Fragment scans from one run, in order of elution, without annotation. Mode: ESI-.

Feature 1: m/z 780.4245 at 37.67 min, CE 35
BEGIN PEAKS
437.3903|0.019,
590.5112|0.056,
718.4794|0.058,
719.5132|0.012,
736.4899|1.000,
762.4034|0.015,
763.4297|0.017
END PEAKS

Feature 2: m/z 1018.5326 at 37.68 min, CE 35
BEGIN PEAKS
321.2896|0.105,
339.7172|0.056,
340.3547|0.268,
358.2109|0.048,
396.4345|0.089,
434.1867|0.055,
448.4097|0.041,
461.4771|0.052,
479.3965|0.086,
522.5942|0.061,
532.4033|0.172,
548.3560|0.150,
549.4462|0.086,
565.4723|0.040,
583.4555|0.400,
598.5280|0.049,
615.4786|0.101,
616.3752|0.157,
631.4980|0.041,
658.8000|0.229,
659.5266|1.000,
660.4000|0.046,
676.4817|0.613,
677.4502|0.145,
678.6469|0.036,
753.5787|0.267,
776.6345|0.059,
805.4464|0.051,
843.5973|0.611,
864.4423|0.176,
881.5839|0.048,
887.4791|0.663,
956.6123|0.176,
983.5878|0.288,
1000.5010|0.721,
1001.6239|0.714
END PEAKS

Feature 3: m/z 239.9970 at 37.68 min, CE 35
BEGIN PEAKS
159.9669|1.000
END PEAKS

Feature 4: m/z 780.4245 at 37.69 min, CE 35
BEGIN PEAKS
437.3842|0.036,
438.3636|0.016,
533.4480|0.011,
590.3455|0.048,
591.4881|0.039,
616.2111|0.012,
718.4578|0.059,
719.5200|0.065,
720.5403|0.018,
736.4832|1.000,
737.4417|0.908,
762.4135|0.015,
763.4521|0.031,
764.5056|0.016
END PEAKS

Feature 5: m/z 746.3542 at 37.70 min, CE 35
BEGIN PEAKS
259.1842|0.011,
290.3203|0.036,
291.2594|0.016,
328.2312|0.011,
358.4196|0.013,
441.2370|0.014,
468.4174|0.023,
485.1971|0.021,
489.3614|0.018,
502.7118|0.014,
503.4651|0.046,
547.1953|0.011,
569.3862|0.033,
571.4278|0.038,
587.4767|0.161,
595.3745|0.045,
613.3124|0.119,
614.3816|0.032,
631.3590|1.000,
702.3558|0.011,
728.5414|0.078
END PEAKS

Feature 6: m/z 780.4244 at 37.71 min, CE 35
BEGIN PEAKS
437.4147|0.027,
590.4861|0.055,
718.4298|0.050,
719.5511|0.018,
736.5057|1.000,
762.3549|0.013,
763.4918|0.013
END PEAKS

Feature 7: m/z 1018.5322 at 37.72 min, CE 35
BEGIN PEAKS
321.2034|0.111,
340.2232|0.357,
394.1729|0.038,
396.3680|0.128,
434.3441|0.049,
451.4828|0.064,
461.3381|0.045,
469.3890|0.040,
522.4103|0.042,
531.4421|0.066,
532.4111|0.164,
548.4005|0.081,
549.3090|0.064,
583.5327|0.332,
615.3768|0.163,
616.3072|0.132,
631.4945|0.064,
658.7229|0.177,
659.5132|1.000,
676.3684|0.722,
677.4347|0.091,
696.4039|0.115,
753.4179|0.314,
776.5823|0.053,
799.5293|0.049,
843.5568|0.609,
864.5121|0.075,
886.9534|0.066,
887.5580|0.640,
956.6194|0.116,
957.5854|0.051,
974.3918|0.039,
983.4708|0.215,
1000.4856|0.862,
1001.5254|0.667,
1002.5984|0.052
END PEAKS

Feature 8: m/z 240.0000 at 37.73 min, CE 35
BEGIN PEAKS
159.9706|1.000
END PEAKS

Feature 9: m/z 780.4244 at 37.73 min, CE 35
BEGIN PEAKS
437.4111|0.020,
590.3901|0.061,
591.4488|0.022,
718.5713|0.065,
719.5913|0.042,
720.6061|0.014,
736.5609|1.000,
737.5026|0.507,
762.4617|0.013,
763.3339|0.018
END PEAKS

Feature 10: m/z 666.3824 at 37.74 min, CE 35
BEGIN PEAKS
412.2623|0.063,
456.3145|0.028,
476.2267|0.011,
604.3536|0.058,
622.4475|1.000,
648.3946|0.016
END PEAKS

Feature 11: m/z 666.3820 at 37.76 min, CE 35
BEGIN PEAKS
412.3770|0.047,
456.3397|0.030,
476.3171|0.017,
604.4200|0.045,
622.4234|1.000,
648.4174|0.017
END PEAKS

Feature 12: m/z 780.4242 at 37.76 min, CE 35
BEGIN PEAKS
437.3782|0.035,
438.4356|0.012,
590.3914|0.058,
591.4871|0.032,
718.4385|0.068,
719.4254|0.076,
720.5683|0.017,
736.5154|1.000,
737.4615|0.874,
762.4120|0.012,
763.4796|0.029,
764.5103|0.013
END PEAKS

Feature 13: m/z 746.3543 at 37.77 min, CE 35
BEGIN PEAKS
290.2563|0.017,
386.1940|0.015,
459.3391|0.013,
468.2568|0.033,
485.1973|0.016,
489.2952|0.018,
503.4013|0.042,
565.3873|0.016,
569.3963|0.029,
571.4946|0.017,
587.4142|0.143,
595.4391|0.021,
613.3409|0.127,
614.2650|0.015,
631.3829|1.000,
727.9349|0.011,
728.5556|0.048
END PEAKS

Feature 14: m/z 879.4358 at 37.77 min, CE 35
BEGIN PEAKS
719.4533|0.035,
847.4134|1.000,
861.3480|0.018
END PEAKS

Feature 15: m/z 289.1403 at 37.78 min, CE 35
BEGIN PEAKS
103.9016|0.035,
129.9633|0.038,
157.9546|0.012,
184.0894|0.013,
202.1055|0.139,
227.1109|0.060,
245.1722|0.016,
259.1097|1.000,
271.1468|0.074
END PEAKS

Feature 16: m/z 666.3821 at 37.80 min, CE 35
BEGIN PEAKS
412.2713|0.053,
456.2796|0.025,
476.2218|0.021,
604.4699|0.049,
622.4282|1.000,
648.3802|0.021
END PEAKS

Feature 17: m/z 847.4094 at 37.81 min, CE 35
BEGIN PEAKS
719.4113|1.000
END PEAKS

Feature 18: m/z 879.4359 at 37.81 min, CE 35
BEGIN PEAKS
719.4429|0.033,
847.4135|1.000,
861.3680|0.028
END PEAKS

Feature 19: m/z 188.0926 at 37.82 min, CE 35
BEGIN PEAKS
71.8993|0.015,
85.0204|0.017,
87.9631|0.022,
99.9540|0.099,
115.9916|0.233,
126.0746|0.074,
142.1038|0.017,
144.0287|1.000,
170.0695|0.034
END PEAKS

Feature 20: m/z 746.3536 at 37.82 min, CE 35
BEGIN PEAKS
358.2266|0.019,
374.1298|0.010,
386.3109|0.012,
441.4167|0.012,
468.4132|0.018,
485.1694|0.020,
489.2745|0.014,
503.3519|0.036,
547.3022|0.010,
556.4380|0.012,
569.4226|0.018,
571.3174|0.011,
587.4258|0.118,
595.4396|0.024,
600.2765|0.014,
613.4249|0.143,
631.3535|1.000,
702.6442|0.013,
728.4456|0.062
END PEAKS

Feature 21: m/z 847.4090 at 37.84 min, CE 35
BEGIN PEAKS
675.5468|0.010,
719.4059|1.000
END PEAKS

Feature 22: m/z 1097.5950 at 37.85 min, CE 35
BEGIN PEAKS
454.3744|0.016,
496.4800|0.017,
582.4121|0.023,
600.4348|0.023,
624.4886|0.195,
642.3790|0.042,
679.3037|0.013,
697.3998|0.022,
722.4171|0.014,
906.4398|0.012,
923.5171|0.140,
941.4952|0.239,
951.5569|0.049,
952.2654|0.022,
968.6157|0.016,
1019.4390|0.012,
1037.5981|0.063,
1055.6733|0.082,
1061.5441|0.027,
1062.6157|0.066,
1079.5989|1.000,
1080.5603|0.161
END PEAKS

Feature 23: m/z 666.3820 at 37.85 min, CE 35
BEGIN PEAKS
412.3546|0.057,
413.3515|0.018,
456.3143|0.042,
476.2914|0.015,
477.2367|0.011,
604.4454|0.045,
605.5114|0.034,
622.4754|1.000,
623.4524|0.621,
648.3907|0.015
END PEAKS

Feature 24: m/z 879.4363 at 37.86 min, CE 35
BEGIN PEAKS
719.4421|0.038,
847.4338|1.000,
861.4540|0.057
END PEAKS

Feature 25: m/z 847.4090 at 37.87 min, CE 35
BEGIN PEAKS
719.4451|1.000,
720.5202|0.445
END PEAKS

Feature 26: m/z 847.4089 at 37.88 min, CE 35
BEGIN PEAKS
719.4201|1.000
END PEAKS

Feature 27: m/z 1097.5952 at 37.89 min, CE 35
BEGIN PEAKS
454.4293|0.022,
468.4330|0.015,
479.3799|0.012,
496.4221|0.017,
582.4161|0.040,
600.4344|0.020,
624.4689|0.203,
642.4578|0.048,
697.5252|0.018,
739.5255|0.011,
879.6345|0.011,
923.5658|0.136,
941.5256|0.223,
951.6772|0.046,
968.7460|0.018,
1020.5305|0.010,
1037.5656|0.068,
1055.6362|0.089,
1061.5188|0.028,
1062.5962|0.070,
1079.6115|1.000,
1080.5748|0.147
END PEAKS

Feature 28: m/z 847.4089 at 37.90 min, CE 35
BEGIN PEAKS
719.4360|1.000,
720.4380|0.373
END PEAKS

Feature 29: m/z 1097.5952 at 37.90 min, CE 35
BEGIN PEAKS
454.2138|0.019,
496.2942|0.021,
582.4576|0.025,
583.4274|0.013,
600.4111|0.017,
624.4729|0.186,
625.4424|0.057,
642.4881|0.046,
643.4567|0.015,
722.3329|0.014,
739.5022|0.016,
923.5507|0.130,
924.6279|0.059,
941.5801|0.248,
942.5073|0.113,
952.2882|0.018,
1036.5222|0.010,
1037.6001|0.049,
1038.5769|0.051,
1054.9725|0.015,
1055.6608|0.078,
1056.6497|0.054,
1061.5669|0.023,
1062.6084|0.082,
1063.6052|0.047,
1079.6068|1.000,
1080.6320|0.556,
1081.5940|0.066
END PEAKS

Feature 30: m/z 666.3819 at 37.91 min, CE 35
BEGIN PEAKS
412.3334|0.049,
413.4231|0.013,
456.3225|0.039,
476.3231|0.016,
604.4445|0.060,
605.5063|0.020,
622.4709|1.000,
623.4355|0.389,
648.3338|0.019
END PEAKS

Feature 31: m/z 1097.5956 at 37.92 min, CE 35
BEGIN PEAKS
454.4259|0.017,
468.3816|0.012,
496.3875|0.024,
582.4833|0.032,
600.4163|0.027,
624.4391|0.218,
642.4557|0.040,
697.4417|0.019,
721.4368|0.010,
722.4952|0.015,
739.4070|0.014,
923.5233|0.123,
924.5508|0.018,
941.5623|0.216,
951.7224|0.028,
968.6444|0.024,
1037.4911|0.084,
1038.6309|0.010,
1055.5869|0.103,
1061.5518|0.026,
1062.5691|0.075,
1074.9517|0.015,
1079.6160|1.000,
1080.6616|0.168
END PEAKS

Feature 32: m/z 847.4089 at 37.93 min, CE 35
BEGIN PEAKS
719.4584|1.000,
720.4168|0.385
END PEAKS

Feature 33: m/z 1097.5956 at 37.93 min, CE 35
BEGIN PEAKS
339.2685|0.011,
454.3977|0.015,
468.3522|0.015,
496.4398|0.026,
582.4580|0.044,
600.4318|0.012,
624.4797|0.223,
625.5355|0.075,
642.4291|0.061,
643.4961|0.014,
697.5034|0.020,
704.4950|0.011,
722.4320|0.021,
739.4995|0.019,
756.6104|0.012,
906.6376|0.013,
923.5231|0.139,
924.5808|0.081,
941.5837|0.219,
942.5858|0.117,
968.4763|0.019,
969.6482|0.012,
1037.0093|0.016,
1037.7085|0.059,
1038.5447|0.038,
1055.5482|0.095,
1056.7344|0.050,
1061.5411|0.025,
1062.6152|0.086,
1063.6405|0.047,
1079.6206|1.000,
1080.5828|0.765,
1081.6569|0.083
END PEAKS

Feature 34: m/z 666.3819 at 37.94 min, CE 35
BEGIN PEAKS
412.3041|0.063,
413.3635|0.017,
456.3292|0.052,
476.3552|0.020,
604.3984|0.067,
605.5527|0.032,
622.4588|1.000,
623.4306|0.585,
648.4306|0.025
END PEAKS

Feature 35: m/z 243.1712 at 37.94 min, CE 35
BEGIN PEAKS
130.0361|0.702,
160.9952|0.011,
199.1766|1.000,
225.2614|0.022
END PEAKS

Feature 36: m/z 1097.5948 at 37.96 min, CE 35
BEGIN PEAKS
454.3008|0.024,
496.5046|0.026,
582.4683|0.031,
600.5577|0.016,
624.4390|0.214,
625.4489|0.046,
642.4515|0.055,
697.3555|0.019,
722.5269|0.014,
739.4812|0.013,
756.5803|0.010,
905.5602|0.010,
923.5098|0.125,
924.6309|0.052,
941.5774|0.224,
942.6394|0.065,
952.2083|0.017,
968.6025|0.020,
1019.7494|0.012,
1036.9379|0.012,
1037.5991|0.050,
1038.6182|0.038,
1055.6157|0.074,
1056.6639|0.040,
1061.6040|0.029,
1062.5649|0.089,
1063.5618|0.039,
1079.5698|1.000,
1080.5881|0.577,
1081.6531|0.049
END PEAKS

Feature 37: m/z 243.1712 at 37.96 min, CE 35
BEGIN PEAKS
129.0299|0.035,
130.0837|0.715,
182.1786|0.016,
199.1616|1.000,
225.2707|0.013
END PEAKS

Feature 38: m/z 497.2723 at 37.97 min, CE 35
BEGIN PEAKS
153.0755|0.013,
195.1573|0.018,
212.1961|0.013,
223.1969|0.031,
229.2122|0.012,
240.2633|0.036,
267.2947|0.016,
284.2449|0.345,
322.7738|0.013,
349.2798|0.013,
366.2718|0.063,
383.3707|0.102,
463.3679|0.315,
480.2734|1.000
END PEAKS

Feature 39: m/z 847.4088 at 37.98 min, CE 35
BEGIN PEAKS
719.6644|0.255,
720.4488|1.000,
721.4349|0.239
END PEAKS

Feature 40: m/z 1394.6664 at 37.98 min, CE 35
BEGIN PEAKS
676.5100|0.353,
720.4345|0.245,
907.4967|0.019,
1041.5625|0.016,
1059.4741|0.599,
1085.4642|0.028,
1103.4933|1.000,
1173.5308|0.015,
1198.5068|0.057,
1306.5073|0.033,
1332.7073|0.017,
1350.5493|0.080,
1376.5603|0.080
END PEAKS

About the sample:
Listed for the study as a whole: food metagenome, blank sample
Instrument: LTQ-FT (Thermo Fisher Scientific)
Sample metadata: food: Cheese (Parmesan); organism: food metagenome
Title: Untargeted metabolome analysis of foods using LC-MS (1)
